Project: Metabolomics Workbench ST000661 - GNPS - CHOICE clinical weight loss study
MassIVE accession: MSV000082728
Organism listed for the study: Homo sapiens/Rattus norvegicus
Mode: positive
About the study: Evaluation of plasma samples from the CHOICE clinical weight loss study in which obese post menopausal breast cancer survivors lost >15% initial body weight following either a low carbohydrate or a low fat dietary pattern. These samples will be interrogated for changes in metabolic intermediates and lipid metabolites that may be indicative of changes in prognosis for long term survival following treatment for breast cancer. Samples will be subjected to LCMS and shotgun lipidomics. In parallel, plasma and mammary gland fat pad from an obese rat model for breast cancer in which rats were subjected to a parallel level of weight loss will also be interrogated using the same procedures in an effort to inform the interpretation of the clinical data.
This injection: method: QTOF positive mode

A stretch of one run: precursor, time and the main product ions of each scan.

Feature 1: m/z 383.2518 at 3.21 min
323.2243 <100>
324.2287 <6>
341.2361 <13>
383.2524 <19>

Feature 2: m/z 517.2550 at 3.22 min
146.8716 <1>
148.8885 <9>
232.9828 <31>
250.9999 <12>
323.2280 <2>
517.2543 <100>

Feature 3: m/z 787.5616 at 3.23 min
309.2080 <25>
327.2219 <5>
383.2436 <13>
401.2613 <9>
443.2699 <99>
653.5049 <6>
705.4644 <5>
727.5427 <32>
787.5607 <100>

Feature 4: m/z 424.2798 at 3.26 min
237.1493 <4>
323.2256 <100>
383.2484 <24>
383.2619 <6>
424.2860 <14>

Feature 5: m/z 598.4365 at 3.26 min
219.1738 <100>
220.1774 <79>
581.3800 <14>

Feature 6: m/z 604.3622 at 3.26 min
166.0228 <2>
217.0227 <2>
219.1749 <11>
223.1889 <9>
563.2289 <18>
604.3692 <100>

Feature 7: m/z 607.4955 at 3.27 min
165.0917 <54>
217.0224 <57>
248.1318 <4>
323.2250 <44>
323.2411 <14>
341.2321 <8>
413.2589 <53>
413.2703 <9>
431.3752 <29>
431.3972 <26>
547.2497 <5>
589.4899 <22>
607.4941 <100>

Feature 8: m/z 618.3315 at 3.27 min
232.9860 <4>
339.8901 <4>
517.2561 <12>
559.1605 <5>
618.3333 <100>

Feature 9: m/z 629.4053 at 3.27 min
355.0705 <30>
356.0748 <3>
371.1037 <21>
452.0935 <3>
453.3616 <7>
588.2507 <15>
629.4025 <100>

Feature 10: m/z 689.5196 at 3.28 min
184.0737 <4>
629.4761 <100>

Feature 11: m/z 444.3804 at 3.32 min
59.0651 <41>
59.0862 <2>
97.1164 <4>
324.2289 <22>
381.3824 <5>
384.2486 <3>
426.2781 <11>
444.3794 <100>

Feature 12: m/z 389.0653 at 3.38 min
116.9688 <46>
134.9787 <5>
195.0356 <100>
371.0546 <21>

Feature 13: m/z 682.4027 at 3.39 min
59.0654 <4>
353.1913 <8>
427.0118 <5>
525.2169 <7>
581.2803 <12>
637.3392 <100>
682.3972 <56>

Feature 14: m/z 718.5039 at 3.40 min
184.0737 <20>
524.3740 <2>
718.5007 <100>

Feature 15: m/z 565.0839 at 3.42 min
116.9671 <4>
195.0352 <25>
310.9980 <7>
329.0081 <10>
371.0541 <100>
565.0842 <9>

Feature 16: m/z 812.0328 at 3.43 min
441.9854 <31>
515.9016 <9>
618.0048 <100>
753.8154 <4>
812.0317 <29>

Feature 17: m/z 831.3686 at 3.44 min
116.9719 <4>
195.0359 <31>
441.9796 <9>
442.9908 <10>
576.9570 <7>
618.0043 <9>
619.0098 <48>
637.0046 <4>
637.3417 <23>
813.0234 <6>
813.0466 <23>
813.0892 <3>
831.3668 <100>

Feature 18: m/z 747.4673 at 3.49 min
125.0006 <6>
184.0734 <16>
276.0949 <33>
404.0090 <9>
438.2044 <7>
456.2183 <19>
506.1906 <35>
553.4349 <20>
562.2548 <26>
562.2780 <5>
618.3136 <100>
674.3771 <54>
730.4397 <5>

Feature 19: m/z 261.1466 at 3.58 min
98.9427 <12>
98.9767 <100>
98.9862 <15>
99.9812 <18>
140.0017 <14>
141.0006 <24>
141.0090 <7>
141.0723 <10>
159.0018 <45>
159.0361 <26>
159.0465 <19>
160.0011 <19>
177.0432 <16>
201.0469 <34>
201.0669 <21>
219.1247 <4>
243.0861 <18>

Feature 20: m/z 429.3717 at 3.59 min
116.9670 <23>
116.9806 <6>
132.9625 <10>
152.9926 <4>
156.9992 <11>
165.0911 <100>
175.0083 <9>
193.0215 <37>
195.0349 <43>
205.1228 <13>
235.0684 <47>
237.0782 <14>
295.1909 <6>
328.9965 <10>
329.0125 <14>
346.1596 <10>
369.1898 <14>
371.0516 <65>
371.0664 <12>
388.0367 <14>
429.3672 <65>

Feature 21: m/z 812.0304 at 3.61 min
441.9857 <15>
515.8951 <6>
575.9698 <6>
618.0043 <100>
812.0327 <28>

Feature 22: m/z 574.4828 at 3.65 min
195.0338 <36>
277.2210 <15>
279.2280 <16>
557.4483 <100>
574.4742 <68>

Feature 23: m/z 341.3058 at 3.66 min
85.1066 <3>
151.0542 <2>
152.0645 <4>
229.0582 <6>
263.2382 <3>
265.0677 <3>
281.2426 <16>
305.1977 <3>
323.2212 <32>
341.3069 <100>

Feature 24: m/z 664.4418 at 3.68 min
161.1314 <43>
161.1526 <7>
201.1199 <5>
247.2416 <5>
283.2661 <8>
301.1512 <8>
319.1791 <6>
347.1622 <8>
365.1515 <11>
629.3988 <100>

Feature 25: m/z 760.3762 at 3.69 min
163.1129 <14>
184.0718 <6>
219.1739 <9>
372.0479 <16>
486.1635 <16>
542.2089 <8>
566.0845 <14>
566.0946 <6>
590.3083 <12>
648.2557 <6>
704.3066 <100>
704.3475 <11>
760.3666 <46>

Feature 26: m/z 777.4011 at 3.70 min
163.1101 <8>
297.1317 <5>
583.2492 <36>
583.2634 <19>
592.1828 <6>
648.2435 <9>
648.2710 <14>
665.5806 <9>
673.4114 <14>
704.2935 <39>
704.3170 <46>
717.3952 <5>
760.3740 <100>
777.4055 <40>

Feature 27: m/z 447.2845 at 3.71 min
116.9744 <6>
195.0352 <100>
253.0916 <28>

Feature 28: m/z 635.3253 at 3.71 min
215.1442 <1>
219.1779 <4>
271.2081 <7>
361.0968 <1>
411.0711 <3>
440.9816 <16>
467.1381 <15>
523.2072 <26>
579.2534 <14>
579.2802 <13>
635.3253 <100>

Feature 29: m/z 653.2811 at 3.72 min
541.1638 <30>
597.2017 <6>
597.2208 <17>
653.2793 <100>

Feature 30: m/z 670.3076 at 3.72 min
541.1595 <27>
597.2342 <29>
653.2806 <100>
670.3078 <12>

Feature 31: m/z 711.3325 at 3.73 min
517.3615 <7>
605.0583 <15>
651.3505 <4>
711.3291 <100>

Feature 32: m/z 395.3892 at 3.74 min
98.9383 <5>
109.1010 <10>
195.0361 <8>
201.0473 <100>
232.9818 <28>
233.9949 <14>
293.0126 <12>
314.9858 <16>

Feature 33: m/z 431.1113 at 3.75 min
116.9688 <23>
134.9798 <6>
195.0357 <61>
237.0833 <100>
431.1131 <8>

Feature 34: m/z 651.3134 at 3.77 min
116.9636 <2>
165.0305 <4>
195.0411 <34>
297.1294 <3>
353.1891 <27>
415.2070 <12>
633.1479 <5>
651.3217 <100>

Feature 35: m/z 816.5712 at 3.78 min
124.9977 <1>
184.0736 <14>
185.0738 <1>
186.0776 <1>
676.4587 <1>
716.5179 <3>
798.5610 <16>
813.9285 <1>
813.9647 <1>
816.5748 <100>

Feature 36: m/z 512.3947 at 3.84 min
113.0593 <17>
175.1107 <8>
191.1779 <11>
317.3155 <31>
323.3360 <17>
335.3283 <26>
361.3064 <30>
379.3532 <57>
389.3407 <28>
407.3418 <12>
407.3545 <15>
421.3698 <100>
431.3463 <21>
431.3658 <23>
433.3685 <11>
449.3600 <65>
449.3831 <11>
467.3701 <82>
477.3540 <47>
495.3643 <55>
495.3813 <18>
512.3903 <81>

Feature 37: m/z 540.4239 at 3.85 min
116.9651 <1>
340.3217 <10>
540.4308 <100>

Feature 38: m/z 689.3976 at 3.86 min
116.9689 <5>
195.0321 <100>
195.0553 <6>
629.2485 <31>
689.3990 <90>

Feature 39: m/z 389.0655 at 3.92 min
116.9688 <39>
195.0357 <100>
371.0546 <17>
389.0603 <6>

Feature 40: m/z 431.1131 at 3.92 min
116.9679 <35>
116.9831 <4>
134.9778 <5>
195.0359 <68>
237.0822 <100>

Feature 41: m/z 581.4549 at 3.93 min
581.2751 <33>
581.3406 <4>
581.4149 <6>
581.4506 <100>
581.4935 <29>
581.5139 <8>

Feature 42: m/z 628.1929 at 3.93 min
207.0322 <4>
223.0646 <54>
266.9999 <36>
281.0489 <42>
297.0818 <21>
299.0739 <7>
341.0222 <27>
355.0694 <100>
371.1052 <72>
429.0825 <33>
445.1221 <44>
611.1678 <31>
628.1987 <28>

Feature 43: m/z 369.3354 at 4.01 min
55.0587 <3>
57.0766 <4>
83.0872 <3>
85.0692 <29>
95.0900 <4>
161.1347 <5>
181.0982 <2>
197.1265 <10>
266.9325 <6>
369.3402 <100>

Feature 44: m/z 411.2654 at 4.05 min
175.0151 <7>
217.0175 <100>
231.0792 <4>
355.2026 <10>
411.2660 <14>

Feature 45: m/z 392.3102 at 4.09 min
113.1323 <5>
149.0228 <100>
150.0269 <52>
167.0330 <19>
168.0380 <8>
279.1581 <4>
280.1600 <7>

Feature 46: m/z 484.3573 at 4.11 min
175.0161 <18>
231.0763 <17>
355.2072 <35>
411.2663 <100>
467.3409 <12>

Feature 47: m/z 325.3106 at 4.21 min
69.0719 <100>
109.1032 <12>
183.1168 <31>
195.0365 <63>

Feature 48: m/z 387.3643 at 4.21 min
85.0699 <7>
85.0758 <4>
93.0731 <6>
116.9675 <15>
116.9780 <5>
132.9594 <7>
133.0949 <9>
156.0699 <4>
156.9956 <6>
165.1306 <4>
177.1861 <6>
193.0239 <12>
195.0355 <52>
207.1777 <9>
287.2782 <5>
327.0726 <8>
327.0881 <16>
369.0500 <14>
369.3524 <25>
387.3636 <100>

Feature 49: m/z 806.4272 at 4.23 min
59.0628 <4>
184.0735 <4>
418.1583 <1>
612.1905 <1>
612.2079 <2>
702.2148 <2>
743.4524 <1>
748.3683 <17>
748.4019 <1>
803.8401 <1>
806.4225 <100>

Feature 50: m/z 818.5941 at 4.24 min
184.0722 <20>
800.5748 <26>
816.0020 <1>
818.5875 <100>

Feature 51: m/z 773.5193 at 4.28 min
184.0724 <38>
217.0163 <4>
579.4269 <36>
579.4636 <74>
579.4843 <9>
653.5208 <23>
669.3801 <9>
713.3793 <19>
773.5183 <100>

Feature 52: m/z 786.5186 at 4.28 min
59.0635 <6>
184.0729 <81>
486.4325 <13>
610.4480 <4>
684.3072 <14>
701.4111 <23>
726.4312 <5>
727.4219 <9>
768.5085 <40>
768.5475 <19>
786.5174 <100>

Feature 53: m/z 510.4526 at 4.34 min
85.0317 <3>
104.1095 <1>
144.0999 <5>
184.0722 <2>
469.2969 <7>
510.4570 <100>

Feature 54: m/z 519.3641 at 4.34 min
177.0577 <6>
195.0299 <3>
501.3507 <54>
501.3833 <19>
519.3701 <100>

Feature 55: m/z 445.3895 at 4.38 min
165.0900 <5>
195.0377 <5>
427.3528 <7>
428.3626 <100>
429.0955 <7>
445.3847 <74>

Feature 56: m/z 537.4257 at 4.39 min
59.0640 <75>
59.0835 <25>
282.0515 <30>
537.4246 <100>

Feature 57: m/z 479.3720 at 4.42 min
71.0876 <12>
85.1011 <16>
127.0801 <7>
155.0705 <22>
195.0380 <8>
222.0818 <26>
223.0636 <5>
282.0489 <10>
355.0708 <26>
371.0978 <61>
372.0930 <14>
419.3555 <30>
479.3689 <100>

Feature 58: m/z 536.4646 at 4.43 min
85.0309 <5>
147.0663 <8>
281.0526 <41>
399.0636 <3>
478.1892 <25>
478.2158 <12>
519.1423 <11>
536.4650 <100>

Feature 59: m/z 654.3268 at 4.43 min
393.0834 <10>
441.9862 <8>
525.1732 <8>
581.2416 <32>
581.2705 <6>
637.3046 <100>
654.3266 <19>

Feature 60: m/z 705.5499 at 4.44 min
184.0729 <65>
184.0920 <10>
451.3266 <21>
687.5441 <8>
705.5514 <100>

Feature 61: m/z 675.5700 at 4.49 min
184.0733 <100>
185.0762 <35>
186.0776 <14>
338.3411 <8>

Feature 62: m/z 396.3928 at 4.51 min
55.0563 <7>
59.0642 <29>
101.0641 <13>
113.1335 <28>
149.0226 <100>
170.0621 <10>
195.0378 <19>
202.1871 <19>
249.0771 <4>
261.1464 <41>
295.1934 <32>
379.2096 <10>
379.2302 <5>

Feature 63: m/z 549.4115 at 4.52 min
133.1002 <19>
317.2216 <3>
345.2556 <9>
411.3385 <10>
469.3469 <15>
549.4042 <100>
